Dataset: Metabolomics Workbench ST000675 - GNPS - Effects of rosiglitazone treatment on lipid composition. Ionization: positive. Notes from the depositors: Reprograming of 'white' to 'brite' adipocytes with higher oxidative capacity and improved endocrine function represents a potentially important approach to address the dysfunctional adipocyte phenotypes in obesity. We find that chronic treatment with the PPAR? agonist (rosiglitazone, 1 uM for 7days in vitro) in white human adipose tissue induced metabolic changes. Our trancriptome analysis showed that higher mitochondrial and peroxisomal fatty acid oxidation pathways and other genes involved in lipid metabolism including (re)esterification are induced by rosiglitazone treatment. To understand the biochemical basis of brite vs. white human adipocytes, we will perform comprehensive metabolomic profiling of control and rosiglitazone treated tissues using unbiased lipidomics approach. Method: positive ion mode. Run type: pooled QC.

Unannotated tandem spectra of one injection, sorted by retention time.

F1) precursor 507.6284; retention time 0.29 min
501.9373 100
103.0341 34
133.0817 32
89.0584 26
177.1087 20
496.2581 19
502.2669 17
385.1882 17
279.1354 14
495.9224 14
88.1072 12
195.1151 12
151.0902 10
371.2070 10
199.0896 9
441.2553 9
297.1318 7
283.1708 7

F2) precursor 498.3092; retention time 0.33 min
486.9425 100
481.2677 55
133.0808 54
89.0568 38
177.1058 29
492.9529 23
415.2414 20
283.1664 17
487.2791 17
459.2622 17
371.2151 17
327.1898 15
239.1412 13
419.2148 11
195.1137 10
221.1280 9
87.0426 8
331.1648 6

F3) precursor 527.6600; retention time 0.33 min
527.6589 100
521.9869 55
516.3092 43
133.0862 30
89.0597 24
522.3216 15
177.1118 11
415.2575 11
459.2768 10
371.2312 9
283.1738 9
327.2001 9
503.3060 7
239.1484 7
419.2243 6
520.3270 5
221.1373 4
510.9673 4

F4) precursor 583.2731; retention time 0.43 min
583.2692 100
425.1335 20
485.1618 3
303.1129 3
176.8743 3
299.1501 2
297.1298 2
319.0912 2
485.0670 1
485.0949 1
484.7670 1
403.1017 1
387.1002 1

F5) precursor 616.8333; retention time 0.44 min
616.8333 100
608.3236 51
176.8706 12
409.1832 11
425.1410 10
365.1471 8
133.0845 7
453.2097 7
541.2451 5
331.1782 4
607.7632 4
585.2920 4
537.2368 4
463.2341 3
233.0784 3
497.2233 3
497.2468 3
111.0394 3

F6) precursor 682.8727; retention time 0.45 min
682.8693 100
674.3582 33
427.1400 13
426.1373 10
425.1269 8
409.1751 6
133.0869 5
541.2559 4
365.1610 4
497.2539 4
427.1209 4
497.2281 4
453.2097 3
581.2426 3
89.0623 3
321.1272 3
409.3343 2
495.2002 2

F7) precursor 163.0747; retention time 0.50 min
105.0351 100
163.0769 85
77.0414 60
51.0278 10
103.1003 5
105.0558 4
102.0918 2
91.0517 2
80.9502 2

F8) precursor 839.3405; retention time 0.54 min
453.1681 100
425.1371 28
839.3409 15

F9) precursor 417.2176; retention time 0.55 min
417.2160 100
119.0848 54
120.0882 40
121.0922 8
135.0804 4
136.0817 3
283.1454 2
297.1250 2
91.0560 2
133.0645 2
117.0701 2
107.0843 1
137.0836 1
129.0520 1

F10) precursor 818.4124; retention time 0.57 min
415.2115 100
432.2379 51
818.4128 29
387.1798 27
404.2053 15
119.0848 11
281.1373 6
135.0796 3

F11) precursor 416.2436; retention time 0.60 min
119.0855 100
120.0890 59
135.0802 9
136.0835 5
91.0543 3
282.1426 3
107.0859 2
398.2007 2
133.0647 2
117.0700 2

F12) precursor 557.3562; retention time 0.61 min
143.1536 100
143.1178 12
437.2000 3
504.1129 3
551.6816 2
101.1051 2

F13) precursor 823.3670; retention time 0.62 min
437.1932 100
823.3698 29
409.1619 18
453.1663 4

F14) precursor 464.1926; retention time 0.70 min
447.1745 100
391.1057 45
464.1958 13
335.0459 7
353.1904 6
297.1258 2

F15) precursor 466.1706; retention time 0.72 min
393.0873 100
449.1490 92
337.0256 39
466.1772 31
449.2230 4
163.0145 2

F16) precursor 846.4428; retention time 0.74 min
415.2120 100
432.2392 29
846.4435 13
119.0857 11
281.1383 7
135.0800 3

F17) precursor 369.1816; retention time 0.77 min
313.1198 100
369.1820 80
257.0604 12
175.0158 10
83.0512 9
227.0458 5
129.0700 3

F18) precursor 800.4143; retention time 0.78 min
415.2122 100
369.1827 55
432.2411 31
386.2110 23
313.1204 15
800.4208 15
119.0852 10
281.1410 7
135.0811 3
397.1907 3
783.3560 2
414.2260 2

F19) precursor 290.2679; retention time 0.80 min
290.2664 100
141.1462 85
140.1427 83
242.2480 38
88.0766 4
98.0973 3
84.0821 3
272.2581 3
122.0805 2

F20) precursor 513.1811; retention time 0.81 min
513.1807 100
453.1595 56
319.0838 15
379.1090 13
275.0611 8
233.0470 5
454.1560 4
136.9891 4
185.0132 4
167.0001 4
217.0591 4
289.0784 4
229.0603 3
215.0368 3
124.9923 3
325.1125 2
247.0612 2
187.0387 2

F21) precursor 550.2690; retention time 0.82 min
550.2706 100
494.2112 27
449.1507 26
393.0868 17
385.1606 4
490.1347 4
494.2452 3
437.1924 2
260.9898 2
508.1327 1
337.0190 1
195.9561 1
337.0344 1
119.0883 1
319.0902 1
533.1435 1
533.3032 1

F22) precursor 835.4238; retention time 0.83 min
421.2142 100
437.1926 54
835.4156 42
287.1470 5
420.2149 2
453.1649 2

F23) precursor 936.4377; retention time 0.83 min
415.2122 100
449.1497 57
936.4412 51
522.2389 27
432.2394 25
119.0851 9
393.0891 8
281.1394 7
505.2116 7
437.1968 5
505.2282 4
919.4401 3
295.1171 3
135.0790 2

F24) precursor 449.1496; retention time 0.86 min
449.1490 100
393.0848 94
337.0238 38
260.9921 10
163.0149 3
147.1149 2

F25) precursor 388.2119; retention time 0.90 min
388.2132 100
371.1992 50
315.1340 19
185.1314 10
343.1637 7
175.0177 5
163.0785 5
371.3244 4
221.1574 4
259.0778 3
353.2393 3
157.1001 2
106.0776 2
237.1068 2
203.1458 2
105.0710 2
327.9399 2
159.1114 2

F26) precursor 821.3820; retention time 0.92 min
437.1932 100
407.1843 76
821.3802 57
453.1695 46
479.2407 12
423.1565 11
449.1575 5
407.1179 3
437.2285 2

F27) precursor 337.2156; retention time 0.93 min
337.2177 100
133.0657 14
279.0892 13
277.1204 8
254.1613 6
187.1174 6
175.0156 5
320.1867 4
318.9126 4
119.0871 4
277.1698 3
144.0970 3
194.0926 3
83.0522 3
319.2416 3
163.0091 3
129.0750 2
227.0486 2

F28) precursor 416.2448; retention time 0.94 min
399.1944 100
343.1313 92
119.0866 32
287.0689 18
120.0893 18
227.0475 6
282.1438 5
135.0814 4
283.1066 4
133.0651 3
175.0164 3
83.0513 2
281.1391 2
134.0693 2
136.0839 2

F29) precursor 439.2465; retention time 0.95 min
119.0866 100
439.2521 85
261.1102 62
133.0652 31
422.2013 8
379.0914 7
422.3217 6
214.9597 5
305.1746 5
318.9894 5
175.1155 5
135.0843 4
121.0996 4
202.8935 4
105.0711 4

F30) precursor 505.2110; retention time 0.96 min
449.1545 100
393.0865 92
337.0247 48
505.2086 11
488.3290 11
444.9135 10
488.2931 8
163.0181 3

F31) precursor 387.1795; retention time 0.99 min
314.1181 100
331.1350 82
216.1436 81
313.1263 64
105.0715 56
370.1901 55
327.0778 47
220.1415 24
264.9501 24
77.0439 23
173.0918 23
219.1271 22
134.0631 20
174.1063 19
215.1429 17
133.0616 17
173.1304 15
74.0957 15

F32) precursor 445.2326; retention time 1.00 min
445.2369 100
59.0637 12
333.0961 7
119.0865 6
220.9700 4
344.1403 2
202.9576 1

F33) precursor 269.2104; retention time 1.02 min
269.2087 100
252.1739 79
252.1499 56
251.1974 56
121.0978 49
251.2220 47
185.0964 32
135.1217 27
227.2137 27
71.0872 20
98.9819 18
163.1494 15
131.0820 13
209.0448 9
181.1230 8
159.1157 7
126.1118 7
109.0980 6

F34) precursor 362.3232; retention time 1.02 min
345.1801 100
131.0859 46
327.2486 45
251.1418 43
163.0737 28
300.2892 25
321.2394 23
223.1112 15
327.1739 15
279.1837 13
91.0576 10
327.2844 9
327.1625 9
105.0346 9
193.1027 8
327.1912 7
313.2280 7
301.0832 7

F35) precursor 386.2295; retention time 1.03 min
313.1195 100
369.1808 41
215.1426 37
74.0989 21
159.0800 15
219.1367 14
133.0656 13
173.1317 11
201.1272 10
187.1129 8
173.0938 7
145.1005 7
57.0729 6
131.0870 6
119.0830 5
257.0528 4
183.1114 4
117.0718 4

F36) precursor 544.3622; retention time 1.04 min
544.3580 100
527.1883 35
184.0714 26
88.1136 17
526.3231 6
526.1822 4
119.0871 4
467.2486 2

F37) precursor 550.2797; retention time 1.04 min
550.2765 100
505.2138 14
399.1823 13
533.2643 13
494.2159 12
477.1810 9
449.1264 8
105.0682 7
119.0482 6
265.1161 5
385.1593 4
505.2312 3
265.0956 3
533.2311 2
421.1117 2
449.1601 1

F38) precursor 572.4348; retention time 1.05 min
572.4294 100
415.2513 13
555.4261 8
133.0844 6
438.1962 4
513.1861 4
555.4047 3
555.3810 3
89.0563 3
519.3088 2
449.3276 2
229.2168 2
177.1166 2
387.2951 2
274.2713 2
346.2313 2
555.3071 2
176.1328 1

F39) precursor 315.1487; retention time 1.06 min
315.1465 100
207.0888 90
149.0224 75
91.0561 72
150.0280 69
151.0250 64
273.0992 58
298.1636 53
92.0574 47
298.2483 38
149.0638 30
182.1196 30
206.0904 28
273.0838 14
241.0714 13
205.0925 12
133.0697 10
117.0694 9

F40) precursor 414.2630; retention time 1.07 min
397.2010 100
263.1274 44
119.0862 15
135.0806 8
133.0648 8
207.1014 7
95.0501 5
201.1284 4
102.1283 4
199.1142 3
145.0990 3
247.1320 2
157.1005 2
83.0508 2
107.0869 2

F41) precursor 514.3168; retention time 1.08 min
514.3153 100
100.1144 16
415.2178 14
119.0840 6
135.0786 3
454.1603 2
441.0392 2
281.1336 2
497.2697 2
497.2445 2
456.2818 2
83.0836 2
135.0913 1

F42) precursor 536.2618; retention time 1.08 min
449.1502 100
536.2596 83
519.2333 82
393.0900 65
337.0223 23
399.1848 23
105.0684 13
260.9877 9
450.1597 8
341.0144 7
415.0327 6
133.0684 4
519.2083 4
449.1738 4
111.0425 4
163.0259 4
147.0665 3
281.0500 2

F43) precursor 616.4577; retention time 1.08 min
599.4488 100
599.4291 30
131.0690 19
337.1277 7

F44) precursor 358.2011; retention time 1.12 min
341.0938 100
358.2039 52
256.9635 18
149.0238 15
135.0948 11
313.1404 9
173.1327 7
205.0879 6
341.2278 6
107.0695 4
91.0572 4
265.0578 4
309.2408 3
165.0686 3
229.0373 3
215.0137 3
313.1605 3
295.9510 3

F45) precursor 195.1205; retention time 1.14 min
195.1175 100
98.9762 17
159.0318 16
112.9670 9
135.0457 5
111.0573 5

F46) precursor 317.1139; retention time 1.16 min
317.1140 100
256.9669 70
282.2548 52
264.2353 40
300.2661 24
197.0468 10
219.2161 8
196.9193 7
257.0815 6
256.2663 3
214.9511 3
98.9778 2
98.9877 2

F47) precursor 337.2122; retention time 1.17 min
337.2133 100
59.0629 61
133.0653 27
187.1117 23
216.9527 13
157.0975 12
279.1046 11
201.0490 10
159.1207 9
254.1510 8
159.1128 8
171.1183 8
279.0955 7
318.9432 7
296.1726 7
119.0886 5
276.9316 5
277.0631 5

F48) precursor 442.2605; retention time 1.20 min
397.1982 100
442.2597 65
263.1294 20
119.0857 17
133.0639 10
207.1033 5
203.1032 4
135.0780 4
107.0884 3

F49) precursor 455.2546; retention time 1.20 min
455.2522 100
59.0627 43
215.0633 5
119.0793 2
353.0224 2
119.0870 1

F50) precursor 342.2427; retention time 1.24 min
342.2431 100
307.2517 32
325.1327 27
325.1925 27
293.2102 27
301.1446 24
325.2546 18
88.1146 14
325.2740 14
325.1238 8
307.1847 8
166.0738 8
121.0985 5
293.1987 4
133.0662 3
69.0728 3
79.0583 1

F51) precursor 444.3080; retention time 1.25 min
399.2484 100
119.0841 19
371.1678 17
299.1568 13
199.0716 13
315.1729 5
217.9695 3
299.1683 3

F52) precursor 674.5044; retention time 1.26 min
674.5094 100
657.3209 26
503.3031 12
657.4709 6
133.0864 6
89.0583 4
657.2870 4
177.1031 3
601.2651 2
259.2171 2

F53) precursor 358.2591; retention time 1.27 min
341.0943 100
309.2086 26
358.2602 16
133.0635 11
281.2135 10
256.9638 10
145.1001 9
135.0937 9
313.1492 7
173.1331 7
221.1138 6
253.1455 6
341.2190 5
193.1212 5
229.0412 4
197.0811 4
152.0647 4
249.1826 4

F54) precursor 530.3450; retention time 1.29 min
389.2686 100
530.3430 45
88.1126 21
269.2253 9
103.0371 6
119.0831 5
487.2351 5
203.1853 5
79.0540 5
225.1092 4
129.0627 4
203.1747 3
157.0970 3
241.1958 3
133.0999 3
117.0688 2
163.1485 2

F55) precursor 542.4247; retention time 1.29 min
542.4249 100
371.2295 21
525.1861 19
100.1133 8
231.0988 8
525.3788 7
88.1138 7
249.1080 6
283.1725 4
177.1201 4
525.4077 4
483.2699 3
177.1143 3
540.7075 3
337.2715 3
133.0819 3
483.2400 3
89.0614 3

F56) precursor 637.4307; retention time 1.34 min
637.4291 100
619.9081 72
611.3974 60
309.2778 36
628.9130 17
89.0593 10
133.0889 9
239.1442 8
437.1983 7
177.1134 7
283.1822 6
375.1935 5
465.2025 4
59.0610 3
602.4024 2

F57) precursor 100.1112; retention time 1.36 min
100.1138 100
55.0582 93
83.0878 79
58.0734 14
53.0449 13

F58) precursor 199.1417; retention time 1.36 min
157.9719 100
199.1408 82
98.9763 67
116.9473 63
98.9636 46
57.9378 31
158.0098 29
181.1144 21
157.1093 19
139.9982 18
87.0534 14
126.9706 13
113.9809 12
56.9680 6
54.9870 6
139.0904 5

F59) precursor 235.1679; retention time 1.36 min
235.1669 100
179.1040 15
157.0209 7
57.0714 6
218.1044 6
91.0609 6
193.0990 4
135.0798 3

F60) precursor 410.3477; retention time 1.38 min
393.3236 100
410.3416 69
239.1539 66
89.0652 16
133.0925 15
393.2360 13
177.1071 6
350.1713 6
309.1906 6
301.0746 6
133.0823 6
100.1122 5
207.0365 5
89.0591 3
155.0068 2

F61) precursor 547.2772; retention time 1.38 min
547.2811 100
383.1450 21
530.3873 21
59.0639 12
248.2244 12
119.0854 12
401.1606 9
487.1371 7
404.2294 7
184.0839 6
185.0810 3
89.0672 1

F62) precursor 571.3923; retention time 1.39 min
571.3884 100
545.3581 48
309.2762 42
553.8721 36
133.0831 12
449.0963 9
562.8567 9
283.1701 8
553.8886 7
511.1220 7
89.0585 5
327.1938 5
219.1217 4
239.1474 3
195.1195 3
89.0692 2
331.1706 2
135.1127 1

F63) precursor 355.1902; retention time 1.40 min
273.1821 100
159.1152 48
119.0867 31
221.1205 26
272.1547 23
243.0593 22
199.0755 15
295.1991 12
95.0864 3

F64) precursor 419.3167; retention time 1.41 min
419.3137 100
149.0247 44
326.7114 33
401.3275 24
359.0903 23
318.1967 22
259.1491 20
221.1510 5

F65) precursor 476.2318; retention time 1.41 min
431.1740 100
476.2294 45
431.1899 35
441.3171 15
335.1805 9
375.1195 7
59.0588 4

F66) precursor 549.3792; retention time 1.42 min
549.3734 100
309.2761 42
523.3395 35
531.8594 24
341.1258 14
133.0863 12
523.3590 10
331.1745 6
540.8900 6
89.0621 5
283.1714 4
317.1808 3
297.1301 3
119.0847 3
265.2557 3
88.1121 2
87.0478 2
123.1221 2

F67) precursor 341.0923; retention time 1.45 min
341.0943 100
228.0949 16
165.0730 9
134.0687 8
152.0605 8
91.0501 3
189.1186 2

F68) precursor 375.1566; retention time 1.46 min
173.0558 100
157.0975 93
225.0838 88
142.0807 56
314.9523 27
315.1828 27
141.0669 13

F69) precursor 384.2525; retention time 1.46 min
384.2517 100
189.1257 63
255.1169 12
133.0615 8
156.0319 6
133.0721 6
288.9311 4
281.1204 4

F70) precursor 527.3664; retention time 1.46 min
527.3683 100
501.3322 85
509.8482 75
309.2776 50
469.1623 32
467.1277 28
219.1752 25
471.1434 24
510.3385 21
133.0851 8
89.0605 2

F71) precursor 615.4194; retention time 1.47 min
615.4199 100
597.8981 56
309.2791 28
589.3828 22
606.9106 10
457.2641 7
267.1608 6
613.4459 5
239.1479 5
133.0888 4
285.1708 4
283.1604 4
495.3860 4
265.2612 3
547.2662 3
283.2601 3
155.0708 3
327.1858 3

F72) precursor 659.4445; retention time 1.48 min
659.4446 100
650.9315 14
309.2856 11
273.1869 10
641.9410 9
641.9133 7
633.4224 7
599.3622 7
599.1221 5
618.1383 3
89.0658 3
157.0906 3
133.0892 2
133.0818 2
87.0428 1
211.0882 1

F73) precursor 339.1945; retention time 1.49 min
189.1261 100
133.0644 50
339.1940 17
105.0727 8
158.9960 7
279.0427 6
219.0131 5
256.9579 3
98.9757 3

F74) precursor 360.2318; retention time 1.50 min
360.2290 100
163.0757 89
342.2448 24
105.0329 17
343.1059 15
343.1581 10
300.1375 8
325.1572 6
117.0689 5
111.0773 5
166.0949 4
93.0694 4
119.0864 4
88.1122 3
77.0372 3
145.0600 3
59.0638 3
343.1708 2
